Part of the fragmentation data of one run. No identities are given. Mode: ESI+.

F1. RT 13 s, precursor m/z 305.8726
TALL (>50%) at m/z 114.9860 174.8698 176.8658 178.8635 178.9152 180.9131 196.9263.
MEDIUM (10-50%) at m/z 86.9922 126.9354 128.9319 154.9307 156.9287 177.8680 181.9133 182.9112 198.9222 199.9221 214.9356 216.9332 218.8599 220.8567 222.8548 222.9059 224.9018 236.8709 240.9160 242.9138 258.9248.

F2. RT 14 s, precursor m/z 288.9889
TALL (>50%) at m/z 124.9565 126.9531.
MEDIUM (10-50%) at m/z 85.0269 97.0265 98.9735 120.9611 127.0388 136.9555 140.9500 148.9555 150.9517 152.9502 154.9488 155.0276 158.9954 162.9479 168.9463 170.0319 170.9953 182.9612 184.9594 189.0038 191.0368 194.9624 196.9593 200.0430 201.0050 224.9732.

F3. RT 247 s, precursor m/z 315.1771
TALL (>50%) at m/z 149.0590.
MEDIUM (10-50%) at m/z 105.0320 315.1783.
SHORT (<10%) at m/z 106.0359 150.0606 197.0096.

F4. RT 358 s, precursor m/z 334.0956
TALL (>50%) at m/z 105.0324 149.0586.
MEDIUM (10-50%) at m/z 150.0621 160.9901 179.0009 197.0115.
SHORT (<10%) at m/z 77.0373 106.0355 161.9933 215.0219 249.0433 267.0539.

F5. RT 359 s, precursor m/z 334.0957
TALL (>50%) at m/z 105.0323 149.0587.
MEDIUM (10-50%) at m/z 150.0623 160.9899 179.0007 197.0119 215.0226.
SHORT (<10%) at m/z 77.0381 95.0479 106.0365 161.9928 180.0037 249.0436 267.0544 285.0627.

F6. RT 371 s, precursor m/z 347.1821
TALL (>50%) at m/z 347.1810.
MEDIUM (10-50%) at m/z 291.1210.

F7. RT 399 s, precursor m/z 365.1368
TALL (>50%) at m/z 365.1366.
SHORT (<10%) at m/z 363.2946.

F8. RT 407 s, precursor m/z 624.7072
TALL (>50%) at m/z 622.0339.
MEDIUM (10-50%) at m/z 540.0099 623.0366.
SHORT (<10%) at m/z 393.9724 455.9899 475.9971 477.9927 558.0202 624.7047.

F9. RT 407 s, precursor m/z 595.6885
TALL (>50%) at m/z 595.6852.
MEDIUM (10-50%) at m/z 593.3477 593.6808.
SHORT (<10%) at m/z 89.0580 121.0654 122.0650 124.0817 133.0833 144.0770 166.0896 177.1103 207.0627 247.2075 291.2311 337.1069 365.1414 407.2078 419.2281 451.2366 495.2597 551.3250 559.3085 594.0129.

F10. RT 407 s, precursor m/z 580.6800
TALL (>50%) at m/z 580.6766.
MEDIUM (10-50%) at m/z 578.6688 579.0048.
SHORT (<10%) at m/z 89.0604 121.0639 133.0858 144.0763 166.0909 177.1143 343.2278 353.1889 407.2062 451.2325 495.2455 495.2758 525.2937 539.2866 551.9760 569.3254 571.6395 578.3638 578.8693.

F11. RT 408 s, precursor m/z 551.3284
TALL (>50%) at m/z 551.3248.
MEDIUM (10-50%) at m/z 549.3214 549.6530.
SHORT (<10%) at m/z 89.0594 121.0656 124.0809 133.0861 147.0804 149.0961 166.0901 177.1135 233.0730 247.2064 271.1536 291.2398 319.2397 363.1712 375.1928 407.2038 427.2304 451.2400 495.2533 534.6436.

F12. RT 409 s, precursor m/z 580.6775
TALL (>50%) at m/z 580.6766.
SHORT (<10%) at m/z 89.0622 133.0867 177.1122 271.1507 451.2366 495.2676 536.6467 536.9854 578.3773 578.6676 578.8673 579.0054.

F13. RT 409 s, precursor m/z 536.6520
TALL (>50%) at m/z 536.6517.
MEDIUM (10-50%) at m/z 534.3416 534.6481 534.9810.
SHORT (<10%) at m/z 89.0600 121.0628 133.0864 144.0750 149.0942 165.0884 166.0946 177.1097 207.0562 233.0772 247.2070 277.1021 287.1483 331.1716 363.1824 407.2049 441.2441 451.2338 495.2649 534.8497.

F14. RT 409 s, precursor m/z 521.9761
TALL (>50%) at m/z 521.9730.
MEDIUM (10-50%) at m/z 519.9687 520.3056.
SHORT (<10%) at m/z 89.0606 121.0642 124.0812 133.0856 165.0893 177.1125 243.1216 275.1705 277.0908 287.1476 331.1728 337.2075 361.1843 407.2077 451.2353 452.2380 479.2521 485.2690 495.2556 519.3777.

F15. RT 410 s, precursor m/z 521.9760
TALL (>50%) at m/z 521.9748.
MEDIUM (10-50%) at m/z 519.9692 520.3071.
SHORT (<10%) at m/z 87.0437 121.0644 133.0859 144.0749 155.0681 177.1126 196.0844 233.0721 247.2062 271.1481 284.1430 291.2449 359.2163 363.1824 375.2074 407.2062 408.2076 419.2253 451.2377 463.2608 495.2647 507.2842 519.3727.

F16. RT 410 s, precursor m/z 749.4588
TALL (>50%) at m/z 749.4557.
SHORT (<10%) at m/z 85.1033 89.0574 121.0655 133.0867 144.0771 146.0959 147.0817 155.1007 177.1123 221.1378 247.2066 291.2349 407.2101 495.2585 746.4486 746.9491 747.4560.

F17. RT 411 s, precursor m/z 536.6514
TALL (>50%) at m/z 536.6475.
MEDIUM (10-50%) at m/z 534.3445 534.6464 534.8466 534.9764.
SHORT (<10%) at m/z 89.0611 133.0848 261.1088 271.1448 451.2367.

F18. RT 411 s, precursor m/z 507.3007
TALL (>50%) at m/z 507.3004.
MEDIUM (10-50%) at m/z 121.0661 505.2953.
SHORT (<10%) at m/z 271.1595 277.0965 495.2625.

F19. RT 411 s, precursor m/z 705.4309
TALL (>50%) at m/z 705.4285.
SHORT (<10%) at m/z 89.0597 102.0676 121.0647 124.0805 133.0864 155.0982 166.0921 177.1126 221.1371 247.2065 287.1489 291.2367 365.1380 407.2094 451.2334 662.3880 702.4174 702.9186.

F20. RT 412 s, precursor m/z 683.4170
TALL (>50%) at m/z 683.4154.
SHORT (<10%) at m/z 89.0604 102.0675 121.0638 133.0858 147.0833 165.0909 166.0945 177.1113 247.2082 291.2337 640.3598 680.4102 680.9128 681.4290.

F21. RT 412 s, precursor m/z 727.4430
TALL (>50%) at m/z 727.4424.
SHORT (<10%) at m/z 89.0597 121.0655 124.0805 133.0857 147.0807 166.0900 177.1132 247.2080 291.2326 451.2267 495.2615 661.3979 661.8997 669.3854 683.4233 705.4282 724.4296 724.9338.

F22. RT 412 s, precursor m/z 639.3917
TALL (>50%) at m/z 639.3885.
SHORT (<10%) at m/z 89.0597 121.0637 133.0862 147.0801 165.0889 177.1111 247.2081 275.1565 291.2326 365.1371 495.2652 596.3347 636.3771 636.8807 637.3768.

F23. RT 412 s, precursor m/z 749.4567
TALL (>50%) at m/z 749.4563.
SHORT (<10%) at m/z 89.0622 91.0545 133.0850 177.1116 247.2099 301.1473 491.0298 639.3884 683.4305 683.9152 747.4262.

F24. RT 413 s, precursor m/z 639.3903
TALL (>50%) at m/z 639.3886.
SHORT (<10%) at m/z 89.0604 102.0673 121.0650 124.0809 133.0865 177.1121 247.2057 261.0464 279.0489 291.2315 297.0729 301.1453 365.1399 366.1420 381.1248 451.2391 596.3331 636.3807 636.8756 637.3792.

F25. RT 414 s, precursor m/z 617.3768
TALL (>50%) at m/z 617.3753.
MEDIUM (10-50%) at m/z 337.1073 540.0118.
SHORT (<10%) at m/z 121.0656 133.0848 177.1102 289.9431 301.1434 329.9603 331.9567 338.1108 339.1090 341.2697 351.9648 353.9624 373.9623 393.9709 413.9826 415.9759 455.9906 457.9893 476.0013 477.9955 558.0201 574.3231 614.3650 614.8695 615.3748.

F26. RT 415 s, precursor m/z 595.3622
TALL (>50%) at m/z 595.3626.
SHORT (<10%) at m/z 89.0590 121.0658 124.0806 133.0860 134.0866 227.2007 247.2047 271.1557 301.1454 319.2240 320.2269 375.2065 533.2893 592.3573 592.8523 593.3648.

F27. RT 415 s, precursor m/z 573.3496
TALL (>50%) at m/z 573.3476.
SHORT (<10%) at m/z 89.0587 102.0698 133.0850 149.0231 177.1153 247.2015 297.2436 298.2485 301.1408 451.2317 454.1864 530.2978 570.3352 570.8478 571.3431.

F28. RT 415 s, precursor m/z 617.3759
TALL (>50%) at m/z 337.1083 540.0123 617.3754.
MEDIUM (10-50%) at m/z 331.9572 338.1103 455.9930 475.9973 477.9897 558.0215.
SHORT (<10%) at m/z 133.0858 269.9312 289.9450 290.9296 301.1453 329.9576 332.9355 337.0305 341.2696 349.9609 351.9643 353.9605 393.9741 413.9807 415.9770 457.9878 541.0037 615.0054 615.3657.

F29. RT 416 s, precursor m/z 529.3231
TALL (>50%) at m/z 529.3210.
SHORT (<10%) at m/z 89.0593 121.0649 133.0861 219.1770 297.0789 301.1436 466.2536 486.2677 526.3205 526.8093 527.3241.

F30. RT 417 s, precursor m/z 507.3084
TALL (>50%) at m/z 507.3087.
SHORT (<10%) at m/z 133.0882 271.1572.

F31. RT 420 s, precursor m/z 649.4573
TALL (>50%) at m/z 649.4570.
MEDIUM (10-50%) at m/z 337.1058.
SHORT (<10%) at m/z 335.1964 338.1123 646.3946.

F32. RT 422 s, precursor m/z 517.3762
TALL (>50%) at m/z 517.3776.
SHORT (<10%) at m/z 341.2088 413.8012 515.3649.

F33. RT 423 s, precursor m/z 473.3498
TALL (>50%) at m/z 473.3496.
SHORT (<10%) at m/z 259.1714 260.1875.

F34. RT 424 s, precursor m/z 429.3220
TALL (>50%) at m/z 429.3238.
SHORT (<10%) at m/z 223.1703.

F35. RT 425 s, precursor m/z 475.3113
TALL (>50%) at m/z 473.3472 475.3110.
SHORT (<10%) at m/z 219.1796 233.0784 411.1384 472.8101 473.2907.

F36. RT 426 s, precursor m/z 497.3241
TALL (>50%) at m/z 497.3230.
SHORT (<10%) at m/z 415.1813 473.1329 494.3080 494.8120.

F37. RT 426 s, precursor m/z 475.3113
TALL (>50%) at m/z 473.3488 475.3112.
SHORT (<10%) at m/z 89.0612 450.2849 472.3021 473.2952.

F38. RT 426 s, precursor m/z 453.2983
TALL (>50%) at m/z 453.2980.
SHORT (<10%) at m/z 133.0865 295.1933 428.7791 450.2906 450.7885.

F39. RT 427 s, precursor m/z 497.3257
TALL (>50%) at m/z 497.3232.
SHORT (<10%) at m/z 133.0879 385.1870 415.1869 494.3078 494.8151.

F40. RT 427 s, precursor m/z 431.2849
TALL (>50%) at m/z 429.3200 431.2845.
MEDIUM (10-50%) at m/z 133.0868 267.1617 285.1754 428.7815.

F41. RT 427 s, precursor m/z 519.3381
TALL (>50%) at m/z 519.3378.
MEDIUM (10-50%) at m/z 517.3782.
SHORT (<10%) at m/z 89.0589 133.0867 177.1118 500.3423 516.3268.

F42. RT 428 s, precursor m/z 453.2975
TALL (>50%) at m/z 453.2960.
SHORT (<10%) at m/z 267.1671 321.1265 450.2853 450.7862.

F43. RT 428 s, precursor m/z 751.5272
TALL (>50%) at m/z 751.5278.
SHORT (<10%) at m/z 325.2391.

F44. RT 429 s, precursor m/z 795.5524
TALL (>50%) at m/z 795.5552.
SHORT (<10%) at m/z 325.2393 457.1187.

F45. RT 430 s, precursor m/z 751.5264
TALL (>50%) at m/z 751.5277.
SHORT (<10%) at m/z 751.3739.

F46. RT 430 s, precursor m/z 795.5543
TALL (>50%) at m/z 795.5539.

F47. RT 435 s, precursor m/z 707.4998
TALL (>50%) at m/z 707.4998.
SHORT (<10%) at m/z 707.3483.

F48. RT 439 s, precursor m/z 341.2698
TALL (>50%) at m/z 341.2697.
MEDIUM (10-50%) at m/z 105.0333.
SHORT (<10%) at m/z 163.0762.

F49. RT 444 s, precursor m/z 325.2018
TALL (>50%) at m/z 325.2009.
MEDIUM (10-50%) at m/z 269.1394.

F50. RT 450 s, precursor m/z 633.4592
TALL (>50%) at m/z 633.4618.
MEDIUM (10-50%) at m/z 531.2684 611.2449.
SHORT (<10%) at m/z 337.1032 509.2825 532.2694 533.2686 534.2404 555.2810 571.2596 586.2101 593.2424 612.2505 631.4316.

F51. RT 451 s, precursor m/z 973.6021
TALL (>50%) at m/z 375.1761 431.2395 487.3033.
MEDIUM (10-50%) at m/z 376.1802 432.2430 488.3064.
SHORT (<10%) at m/z 319.1135 433.2459 489.3102.

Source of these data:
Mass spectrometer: maXis
Sample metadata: method: C18 RP-UHPLC, positive, Bruker maXis Impact; run type: blank
Data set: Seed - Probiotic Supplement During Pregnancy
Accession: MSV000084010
